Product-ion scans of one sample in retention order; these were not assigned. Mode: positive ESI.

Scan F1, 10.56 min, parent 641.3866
86.0979	20
116.0708	4
132.1012	11
143.1186	8
171.1130	28
189.1226	26
257.1891	4
284.1943	4
301.2549	4
302.2068	100
340.1833	4
362.1714	4

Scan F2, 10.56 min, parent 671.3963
86.0982	8
132.1013	6
173.1279	18
201.1238	45
219.1340	41
314.2090	6
332.2179	100
671.3937	10

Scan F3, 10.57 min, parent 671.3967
86.0985	9
116.0714	5
132.1042	6
173.1282	20
201.1245	40
219.1317	35
314.2101	9
331.1753	3
332.1053	4
332.1465	4
332.2168	100
340.1940	4
653.2621	4
671.3978	3

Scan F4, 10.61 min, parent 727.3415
70.0680	5
147.0800	14
176.0900	4
198.1201	3
226.1205	14
244.1285	100
356.1751	4
387.2620	4
388.1392	5
388.2017	5
388.2416	9
388.2603	4
452.2177	7
467.1880	4
469.2400	52
484.2202	13
709.3021	3
727.3325	95

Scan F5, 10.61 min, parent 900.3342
145.0303	8
177.0551	53
309.0988	100
405.1150	5
441.1394	45
464.2452	5
537.1757	3
561.2202	3
561.2576	4
561.2877	4
573.1790	7
619.2294	4
705.2159	4
900.3414	4

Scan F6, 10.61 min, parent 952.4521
217.1331	6
226.1169	8
244.1283	18
337.1531	4
355.1678	3
372.1923	5
456.2318	6
469.2373	31
470.2399	13
484.2193	9
597.2943	8
598.3123	3
709.3185	32
713.3458	17
713.3734	10
806.3829	3
935.4188	3
952.4442	100

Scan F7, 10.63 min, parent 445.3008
72.0829	27
86.0981	100
104.0517	19
150.0549	24
199.1792	87
215.1041	22
219.1422	29
227.1735	61
248.9937	12
268.1564	18
324.9814	20
340.2651	17
341.0031	21
341.0184	34
385.1410	33
427.1634	19
427.1736	11
445.3002	37

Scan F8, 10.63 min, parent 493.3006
72.0849	18
86.0974	58
116.0686	28
136.0754	50
160.0764	38
171.1476	28
192.1002	42
199.1458	18
202.0904	20
230.0731	20
230.0871	41
237.0805	18
237.1228	22
247.1054	86
265.1129	23
360.1898	100
378.1937	55
380.1998	18

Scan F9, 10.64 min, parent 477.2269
70.0675	85
84.0469	20
120.0836	35
130.0635	17
181.0985	24
217.1306	82
218.1429	37
226.1193	45
244.1320	41
245.1085	20
245.1296	100
246.1254	17
303.1512	27
358.2082	21
362.1811	21
459.2252	24
470.2567	28
477.2226	22

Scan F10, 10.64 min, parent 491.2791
70.0680	26
86.0977	13
136.0772	28
137.0759	16
183.1486	12
184.1447	11
184.1617	9
211.1423	10
212.1490	11
213.1507	12
215.1410	49
233.1239	11
234.1325	14
263.1187	9
281.1391	27
376.2124	19
394.1613	17
491.2756	100

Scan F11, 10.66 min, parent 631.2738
70.0655	8
101.0693	7
195.0761	6
240.1006	7
241.0860	5
263.1380	100
306.1104	5
341.1553	5
368.1640	7
369.1402	28
373.1769	5
466.1789	9
488.2198	5
516.2079	8
613.2000	7
613.2803	7
613.3502	7
631.2689	52

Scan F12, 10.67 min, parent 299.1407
167.0744	58
180.0816	96
191.0753	73
192.0808	49
193.0913	89
194.0972	100
204.0779	41
205.0884	46
206.0972	68
220.0764	48
222.0918	33
234.0919	57
236.1063	47
250.9815	41
252.1058	45
254.1171	39
282.1104	59
283.0506	38

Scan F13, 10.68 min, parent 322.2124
149.1076	8
150.1166	3
151.1215	4
163.1275	30
164.1297	14
208.1364	7
220.1467	5
232.0648	3
233.1102	9
259.0908	3
276.1544	3
276.2059	100
304.1850	7
322.2087	100

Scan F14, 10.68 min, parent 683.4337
86.0987	19
116.0703	11
132.1043	15
183.1138	7
185.1645	65
213.1221	10
213.1600	66
226.1205	10
245.1881	10
340.1915	22
341.1943	26
342.2142	8
344.2556	100
361.1063	8
483.1623	10
629.2993	11
665.3014	23
683.4255	17

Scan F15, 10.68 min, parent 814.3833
244.1275	42
309.1215	12
430.1867	10
430.2163	20
465.2202	12
475.1902	36
475.2148	11
488.2466	18
543.2536	13
543.3004	12
571.2548	16
589.2887	15
589.3154	15
681.3033	23
686.3436	100
769.3791	91
797.3792	40
797.4197	14

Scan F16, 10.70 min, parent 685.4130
86.0970	7
132.1020	5
142.1241	9
187.1444	29
197.1238	6
213.1661	5
215.1393	53
233.1515	24
328.1949	3
328.2248	9
343.2170	3
344.2501	6
346.1313	5
346.2352	100
471.2971	4
498.2984	5
499.2835	6

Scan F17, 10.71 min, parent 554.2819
70.0675	23
72.0833	5
116.0752	4
120.0812	5
128.0711	17
167.0806	5
177.1015	5
195.0712	5
213.1273	11
215.1412	100
227.1395	9
229.1574	5
255.1261	14
279.1371	8
314.2020	5
326.1713	7
468.1214	6
554.2859	26

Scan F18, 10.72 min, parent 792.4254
70.0678	5
147.0774	7
169.1321	21
197.1258	6
226.1188	7
244.1285	100
337.1487	17
357.2002	6
357.2159	6
372.1910	22
408.2078	10
408.2239	13
421.2560	6
436.2173	56
447.2585	9
549.3029	51
553.3333	19
792.4150	83

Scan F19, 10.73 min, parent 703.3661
116.0717	4
144.0970	4
199.1413	8
213.1216	5
265.1259	3
309.1487	3
329.1518	3
362.1693	100
363.1731	3
364.1835	49
376.1875	6
513.2045	4
588.2866	6
649.3764	19
667.3655	4
685.2365	3
685.3399	6

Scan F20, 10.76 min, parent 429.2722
70.0678	100
72.0832	31
86.0969	74
116.0685	79
157.0967	38
162.0587	38
167.0862	32
173.1291	59
183.1019	29
185.0852	29
211.1361	39
229.1524	53
245.1761	29
296.1926	66
340.2092	43
357.2646	66
411.2580	44
429.2658	55

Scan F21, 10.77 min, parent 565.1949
97.0332	5
117.0348	6
145.0289	28
146.0299	15
173.0858	5
177.0550	100
178.0569	84
195.0611	4
245.1124	9
307.0446	4
309.0959	51
310.0982	100
442.1455	5
501.1304	4
547.2205	6
547.2697	8

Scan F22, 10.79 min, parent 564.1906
97.0275	3
145.0286	21
177.0543	100
195.0713	4
309.0977	86
405.0990	4
441.1317	4
441.1545	4
564.1976	6

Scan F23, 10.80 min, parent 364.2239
55.0571	12
72.0828	100
120.0812	15
138.0517	3
154.0849	8
164.0689	6
166.0855	18
171.1484	86
199.1443	27
251.1352	34
265.1562	9
267.1680	3

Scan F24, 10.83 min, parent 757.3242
154.0522	13
183.1483	6
251.0894	9
268.0865	99
269.0882	44
342.2254	15
342.2459	14
384.1394	6
384.1545	9
398.2364	7
414.2222	6
416.2599	18
512.1375	6
512.2107	100
513.1703	10
513.2075	99
513.2412	8
757.3172	17

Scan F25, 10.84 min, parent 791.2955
226.1173	24
259.1328	9
309.0957	8
355.1568	45
417.2438	19
417.2671	14
418.1190	9
418.1414	32
418.2514	15
448.2525	17
470.2288	54
501.1864	11
527.1521	10
527.1738	20
529.1749	9
547.1793	100
547.2865	10
676.3268	80

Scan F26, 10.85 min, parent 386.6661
70.0674	11
86.0951	4
91.0555	5
120.0795	6
136.0055	6
142.0427	5
144.1015	18
153.0673	5
154.0775	4
217.1529	4
245.1266	13
246.1340	7
255.1459	5
264.1030	57
283.0761	100
284.0768	25
299.0489	11
300.0476	16

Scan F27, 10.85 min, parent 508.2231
120.0814	5
190.0602	4
217.1311	3
245.1297	17
264.0673	5
264.1027	100
283.0764	73
386.1630	4
424.2423	4

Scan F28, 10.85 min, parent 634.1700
173.1224	23
201.1190	25
245.1133	7
298.0444	22
299.0489	43
300.0541	13
301.0419	9
314.0373	7
341.0469	8
344.0410	100
345.0497	22
389.6778	7
390.0502	25
451.1124	15
533.2096	9
542.1595	69
588.1531	12
588.1740	14

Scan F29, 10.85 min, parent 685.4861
70.0668	5
183.1506	21
211.1458	21
229.1542	15
245.1854	4
342.2404	100
344.2548	3

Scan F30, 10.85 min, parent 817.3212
283.0748	49
329.0812	100
527.1951	30
573.1972	35

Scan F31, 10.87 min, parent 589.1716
70.0679	7
213.1260	10
214.1250	6
226.1157	6
244.1279	16
263.1383	19
299.0503	100
301.0753	7
345.0540	44
346.0636	4
350.1716	6
354.1833	5
364.1884	5
461.2356	16
465.2086	7
469.2404	5
543.1729	20
544.2705	18

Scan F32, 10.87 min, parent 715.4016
70.0686	4
183.1487	17
211.1430	24
229.1525	24
263.1396	3
342.2397	100
360.1889	5
600.2932	4

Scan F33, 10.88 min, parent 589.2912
70.0674	5
213.1231	11
214.1262	4
226.1209	4
244.1264	11
263.1397	8
299.0455	53
301.0618	5
337.1526	5
345.0544	20
354.1858	5
364.1848	4
461.2318	6
465.2007	4
543.1736	13
544.2748	9
572.2762	4
589.2922	100

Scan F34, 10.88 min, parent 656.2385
186.0204	3
188.0365	5
247.0391	10
265.0521	6
279.0324	4
339.1025	7
350.1223	6
368.1280	16
394.1098	57
412.1180	100
430.1340	4
656.2364	45

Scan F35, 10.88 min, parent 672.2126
191.0841	4
237.0297	9
265.0262	29
281.0181	27
299.0468	12
355.0707	4
382.0752	9
384.1021	18
410.0825	9
428.0904	100
464.1269	8
507.1343	24
654.2095	3
672.2132	54

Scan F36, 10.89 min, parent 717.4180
86.0969	9
147.9650	4
175.0060	7
185.1652	72
213.1590	87
245.1899	11
300.0563	10
326.2352	5
336.0230	4
342.2431	7
343.2375	5
344.2537	100
374.2164	5
383.0948	45
419.1250	16
508.1343	7
602.3192	9
671.1776	11

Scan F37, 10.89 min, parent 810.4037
70.0670	3
166.0871	3
181.0980	6
209.0939	9
213.1220	9
229.1555	100
374.1758	4
374.2398	4
419.2223	3
437.2391	56
810.4065	12

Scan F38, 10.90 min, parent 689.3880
86.0986	13
132.1017	6
157.1332	68
166.0851	8
181.0974	7
185.1282	86
209.0946	5
245.1825	9
298.2126	3
316.1690	3
316.2227	100
374.1714	8
383.0929	5
444.1404	4
671.3545	3
689.3862	4

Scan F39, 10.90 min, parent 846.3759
213.1236	1
226.1177	1
244.1355	1
470.2208	1
473.2651	2
492.2165	1
575.2640	6
576.2370	1
585.2609	1
603.2474	1
621.2656	2
700.2907	1
718.3184	14
801.3569	11
829.3307	4
829.3634	6
843.6901	1
846.3735	100

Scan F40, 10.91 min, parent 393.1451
70.0675	52
84.0474	15
120.0801	74
166.0872	36
181.0984	52
186.0255	20
188.0364	50
209.0930	29
247.0389	100
257.0911	27
261.0204	18
265.0418	16
265.0509	16
321.0681	15
339.1041	35
350.1141	18
368.1295	51
393.1430	56

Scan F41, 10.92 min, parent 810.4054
70.0666	4
181.0980	10
209.0898	8
213.1244	15
229.1559	100
374.1762	4
437.2413	67
810.4118	6

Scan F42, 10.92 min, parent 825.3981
226.1196	18
227.1193	8
244.1302	27
245.1309	12
262.1541	8
373.1866	11
374.1863	12
452.2144	11
453.2148	7
469.2410	17
470.2428	32
471.2400	12
581.2525	6
581.2765	10
582.2782	50
616.3254	5
617.3170	13
825.3964	100

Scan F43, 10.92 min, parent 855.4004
240.0994	6
257.1251	4
263.1413	21
360.1947	100
368.1586	11
385.1780	4
488.2587	4
496.2163	12
593.2682	7
855.3995	42

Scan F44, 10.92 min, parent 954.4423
244.1298	14
245.1344	5
258.1064	5
338.1348	5
355.1591	5
466.1922	16
467.1918	18
488.2456	12
489.2368	4
489.2629	8
563.2488	8
564.2513	10
682.3353	7
683.3237	20
710.3141	26
711.3178	63
936.4279	4
954.4391	100

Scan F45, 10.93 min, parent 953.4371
209.0927	4
217.1314	6
240.0992	7
244.1301	30
258.1076	10
338.1349	7
355.1586	15
438.2003	8
448.1820	4
466.1917	51
488.2492	29
563.2442	22
580.2382	5
665.2940	7
682.3160	39
710.3118	84
935.4379	4
953.4385	100

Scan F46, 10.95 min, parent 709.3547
86.0980	13
120.0800	6
166.0857	30
171.1118	19
177.1020	4
223.1065	28
291.1771	4
335.1232	3
336.1919	100
374.1725	5
709.3521	17

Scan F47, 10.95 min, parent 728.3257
70.0670	9
217.1338	37
240.0984	6
245.1144	100
309.1575	4
337.1516	18
392.1777	4
456.2237	16
484.2143	22
489.2375	41
728.3307	52

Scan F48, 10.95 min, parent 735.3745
158.1007	10
203.1221	57
231.1171	52
231.1721	8
362.2109	100
396.1460	4
536.2268	3
537.2249	5
537.2437	4

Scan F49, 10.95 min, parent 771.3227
231.0743	6
249.0820	7
250.0887	4
396.1512	28
397.1574	100
398.1577	87
545.1924	4
563.1990	7
563.2228	13
771.3212	23

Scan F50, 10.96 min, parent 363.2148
56.0517	13
72.0823	13
73.0876	6
104.0539	22
105.0713	9
108.0416	9
110.0953	11
140.0715	10
158.1017	58
159.0923	9
159.1018	33
203.1189	46
204.1245	100
225.0882	6
231.1242	6
232.1216	35
232.1714	21
345.1912	21

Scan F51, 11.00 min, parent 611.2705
70.0665	15
120.0812	25
144.1045	7
166.0855	88
169.1336	8
181.0964	57
209.0918	57
244.1260	12
257.1813	5
263.1449	18
355.0653	7
355.1670	5
356.1584	6
374.1696	100
374.2336	8
440.2453	5
527.2422	8
611.2690	13

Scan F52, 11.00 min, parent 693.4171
70.0653	5
144.1017	60
226.1146	4
229.1523	8
257.1860	100
341.1777	5
437.2408	35
675.3243	4

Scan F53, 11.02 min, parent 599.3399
70.0686	12
86.0976	16
131.1180	15
148.0593	6
208.0935	8
213.1213	5
225.1212	15
229.1557	4
242.1488	74
244.1275	5
244.1389	7
245.1109	100
257.1833	5
341.1775	10
341.1963	4
355.2332	46
358.1987	30
484.2459	5

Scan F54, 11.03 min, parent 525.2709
70.0681	56
71.0693	24
144.1003	30
182.1033	23
185.1641	25
191.0782	18
198.1060	35
213.1227	100
214.1229	24
229.1511	91
230.1589	41
261.0934	16
279.1329	64
280.0863	22
315.1292	24
316.1913	45
317.2008	63
393.1258	26

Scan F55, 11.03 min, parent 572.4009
70.0679	5
86.0961	10
144.1016	63
195.0762	4
213.1146	10
224.0943	4
244.0840	5
250.0298	6
257.1880	100
290.0746	7
310.1026	5
316.1584	5
316.2260	5
364.1771	6
425.1884	4
457.2621	6
554.2486	12
554.3246	7

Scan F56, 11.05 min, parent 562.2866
70.0668	17
72.0823	3
84.0465	3
120.0814	25
187.1063	100
231.1147	4
245.1113	4
249.1232	40
252.0958	4
277.1182	43
286.1761	19
317.1439	4
318.1333	4
354.1595	7
358.1662	4
376.1809	13
376.2020	10
473.2222	3

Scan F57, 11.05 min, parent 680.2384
145.0288	14
177.0554	86
195.0684	4
309.0990	100
405.1215	4
441.1383	29
573.1856	3

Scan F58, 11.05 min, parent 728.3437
146.0932	10
181.0967	9
209.0896	14
239.1142	12
240.0995	13
257.1259	23
258.1277	10
263.1411	25
264.1400	18
337.1518	37
338.1570	33
354.1748	22
355.1831	19
465.2102	38
466.2142	60
520.2626	8
710.3488	8
728.3400	100

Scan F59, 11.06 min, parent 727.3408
146.0925	13
181.0995	15
191.0815	8
209.0933	22
239.1138	14
240.0995	17
257.1248	28
263.1389	45
337.1509	78
354.1784	49
373.1913	9
437.2157	16
465.2093	99
502.2324	14
519.2585	13
562.2672	18
710.3184	15
727.3404	100

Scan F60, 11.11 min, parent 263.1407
56.0535	44
61.0134	48
61.0210	8
67.0606	8
70.0673	100
79.0588	18
86.0984	5
104.0552	73
141.0977	9
146.0842	6
169.0532	80
217.0843	15
217.1581	8

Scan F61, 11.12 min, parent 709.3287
70.0681	13
129.0655	3
195.0740	4
212.1067	5
217.1345	56
223.0664	3
226.1200	55
240.1052	11
245.1267	11
263.1396	4
337.1526	33
368.2120	6
456.2232	36
470.2235	11
470.2471	37
484.2163	62
581.2812	3
709.3292	100

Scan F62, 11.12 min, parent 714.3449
209.0937	3
217.1331	2
226.1205	8
227.1073	3
245.1302	6
258.1066	2
263.1383	5
355.1634	10
360.1931	7
452.2363	2
457.2209	2
489.2464	2
599.2763	12
599.2991	5
617.3010	2
696.2762	2
697.3318	2
714.3432	100

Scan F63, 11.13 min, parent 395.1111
98.9766	17
145.0264	74
149.0594	15
152.9843	17
170.9956	19
177.0535	100
213.9937	22
217.0330	19
225.0045	36
233.0136	25
247.0269	15
249.0766	18
255.0138	24
275.0263	20
285.0313	15
307.0540	23
365.0681	17
395.1148	22

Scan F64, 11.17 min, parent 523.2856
70.0669	17
84.0432	9
86.0986	100
177.0559	8
178.0841	8
199.1881	9
213.1266	24
227.1713	10
242.1480	59
249.1616	15
254.1425	37
254.1572	20
311.1524	8
367.2168	18
367.2413	67
374.0968	12
395.2157	30
395.2498	13

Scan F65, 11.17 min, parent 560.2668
203.0748	1
214.1212	1
231.0739	2
244.1254	2
288.0949	3
288.1255	1
292.1209	1
292.1392	1
304.1307	1
306.1047	5
332.1150	2
350.1320	4
403.1632	16
429.1809	2
447.1786	21
516.2509	7
542.2092	1
560.2695	100

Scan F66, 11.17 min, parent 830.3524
227.1012	18
245.1261	6
249.1063	6
310.1372	5
328.1492	15
360.1963	6
374.1749	6
457.1885	17
475.1976	50
582.2380	6
582.2709	10
586.2448	11
622.2800	19
683.2858	11
683.3170	17
812.3260	9
812.3525	16
830.3544	100

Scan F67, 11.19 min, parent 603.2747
70.0689	10
129.0654	8
171.0985	6
195.0804	16
209.0946	9
263.1417	100
295.1439	5
323.1384	6
341.1488	10
364.1866	14
375.1625	6
392.1820	9
478.0716	5
488.2040	12
585.1883	8
585.2463	10
585.2739	34
585.3141	6

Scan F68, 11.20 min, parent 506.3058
150.0945	10
164.1075	13
198.1142	17
216.1213	9
230.1394	38
263.1749	64
265.1904	12
275.1785	10
291.1753	21
293.1855	24
303.1724	16
311.1974	20
339.1911	9
357.1950	9
422.2656	100
434.2747	10
452.2788	38
488.2963	24

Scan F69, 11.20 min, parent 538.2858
70.0674	17
74.0629	5
171.1110	5
181.0976	5
183.1496	7
199.1009	7
209.0941	6
229.1541	100
230.1385	5
328.9779	5
330.2021	49
359.1931	5
361.1885	5
363.1640	9
454.2229	5
492.2803	9
520.2722	19
538.2843	66

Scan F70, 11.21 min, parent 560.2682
70.0673	1
213.1219	1
214.1254	1
215.1281	3
231.0801	2
288.0927	3
306.0985	6
350.1203	1
350.1380	5
403.1632	10
447.1896	19
516.2299	1
516.2495	5
542.1267	1
542.2724	1
542.2960	4
558.4697	2
560.2706	100

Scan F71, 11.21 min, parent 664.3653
70.0674	8
130.0494	6
147.0771	16
169.1332	12
181.0982	5
185.1620	5
211.1497	5
227.1008	10
244.1286	100
343.1922	26
357.2075	8
393.2497	19
419.2378	6
421.2488	10
490.3069	14
518.2925	30
646.2462	6
664.3594	51

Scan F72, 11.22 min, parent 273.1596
131.0621	5
132.0674	3
143.0595	3
155.0607	4
156.0683	13
157.0752	18
158.0837	27
159.0916	56
169.0750	3
171.0920	21
172.0991	6
185.1053	19
215.0793	5
216.0878	4
227.1503	5
229.0974	5
230.1026	4
273.1572	100

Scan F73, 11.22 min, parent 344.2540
55.0579	4
69.0739	13
72.0826	38
86.0986	95
132.1050	7
157.1737	4
185.1663	100
213.0888	5
213.1597	24
231.1704	26
326.0956	5
326.1389	3
327.0749	4

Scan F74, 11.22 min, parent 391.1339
70.0664	16
84.0464	6
120.0819	11
139.9813	7
149.0245	100
154.9928	13
167.1180	10
217.1377	10
250.0250	7
266.0217	7
266.0306	14
276.0165	6
278.0268	10
280.0364	6
294.0196	19
327.0993	8
361.0684	7
378.0758	6

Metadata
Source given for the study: vinegar
MS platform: Agilent 5977B,  TripleTOF5600
Material: commercial vinegar
Data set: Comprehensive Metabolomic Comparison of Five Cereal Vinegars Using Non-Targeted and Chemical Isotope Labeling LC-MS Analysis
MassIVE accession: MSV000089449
